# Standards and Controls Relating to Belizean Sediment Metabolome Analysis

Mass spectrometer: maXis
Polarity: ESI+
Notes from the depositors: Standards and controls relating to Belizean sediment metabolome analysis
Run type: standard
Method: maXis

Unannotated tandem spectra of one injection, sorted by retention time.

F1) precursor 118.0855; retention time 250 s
MZ = 118.0853 | i = 100 / MZ = 107.0195 | i = 26 / MZ = 76.9277 | i = 14

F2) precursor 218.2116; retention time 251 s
MZ = 218.2118 | i = 100 / MZ = 201.1891 | i = 15 / MZ = 134.8864 | i = 14 / MZ = 134.9008 | i = 12 / MZ = 182.9951 | i = 11 / MZ = 181.1128 | i = 11 / MZ = 200.1984 | i = 11 / MZ = 166.9911 | i = 9 / MZ = 125.9833 | i = 8 / MZ = 158.0178 | i = 8

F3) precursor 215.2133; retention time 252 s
MZ = 184.1659 | i = 100 / MZ = 215.2106 | i = 85 / MZ = 198.1860 | i = 15 / MZ = 174.9445 | i = 13 / MZ = 97.0718 | i = 12 / MZ = 160.0269 | i = 12 / MZ = 185.1752 | i = 12 / MZ = 187.1327 | i = 12 / MZ = 168.9385 | i = 11 / MZ = 193.9834 | i = 10 / MZ = 191.0707 | i = 9 / MZ = 213.1740 | i = 9 / MZ = 88.9506 | i = 8 / MZ = 208.9505 | i = 8

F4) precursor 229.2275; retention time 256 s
MZ = 229.2275 | i = 100 / MZ = 184.1696 | i = 52 / MZ = 185.1725 | i = 6 / MZ = 127.1110 | i = 2

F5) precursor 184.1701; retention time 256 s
MZ = 184.1701 | i = 100 / MZ = 161.1082 | i = 6 / MZ = 159.9639 | i = 5 / MZ = 93.0354 | i = 5 / MZ = 155.9575 | i = 5 / MZ = 160.9715 | i = 5 / MZ = 163.1147 | i = 5 / MZ = 123.0802 | i = 5 / MZ = 178.9928 | i = 5 / MZ = 74.9326 | i = 5 / MZ = 75.0232 | i = 5 / MZ = 130.9506 | i = 4 / MZ = 143.9729 | i = 4 / MZ = 144.0871 | i = 4

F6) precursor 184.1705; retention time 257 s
MZ = 184.1689 | i = 100 / MZ = 159.9666 | i = 31 / MZ = 81.0706 | i = 22 / MZ = 141.9597 | i = 16 / MZ = 163.0969 | i = 16 / MZ = 114.9675 | i = 10 / MZ = 127.1081 | i = 9 / MZ = 138.9385 | i = 9 / MZ = 75.0254 | i = 8 / MZ = 107.9496 | i = 8 / MZ = 116.9327 | i = 8 / MZ = 97.9906 | i = 7 / MZ = 150.9545 | i = 7 / MZ = 161.0938 | i = 7

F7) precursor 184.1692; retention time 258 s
MZ = 184.1718 | i = 100 / MZ = 161.0988 | i = 22 / MZ = 141.9579 | i = 11 / MZ = 159.9687 | i = 11 / MZ = 127.1136 | i = 9 / MZ = 143.0878 | i = 9 / MZ = 126.9922 | i = 8 / MZ = 175.0513 | i = 7 / MZ = 179.1160 | i = 7 / MZ = 178.9808 | i = 7 / MZ = 93.0716 | i = 6 / MZ = 82.9453 | i = 5 / MZ = 181.1234 | i = 5 / MZ = 142.9620 | i = 5

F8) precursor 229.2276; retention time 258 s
MZ = 229.2274 | i = 100 / MZ = 184.1698 | i = 70 / MZ = 185.1730 | i = 11

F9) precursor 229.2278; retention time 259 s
MZ = 229.2280 | i = 100 / MZ = 184.1697 | i = 69 / MZ = 185.1734 | i = 5 / MZ = 127.1120 | i = 4

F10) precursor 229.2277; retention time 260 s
MZ = 229.2276 | i = 100 / MZ = 184.1694 | i = 99 / MZ = 185.1714 | i = 11 / MZ = 199.0899 | i = 3

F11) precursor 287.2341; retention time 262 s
MZ = 184.1702 | i = 100 / MZ = 287.2321 | i = 23 / MZ = 185.1754 | i = 22 / MZ = 127.1120 | i = 7 / MZ = 263.0496 | i = 5 / MZ = 233.0447 | i = 4 / MZ = 128.1131 | i = 3

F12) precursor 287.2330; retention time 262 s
MZ = 184.1696 | i = 100 / MZ = 287.2327 | i = 16 / MZ = 185.1728 | i = 11
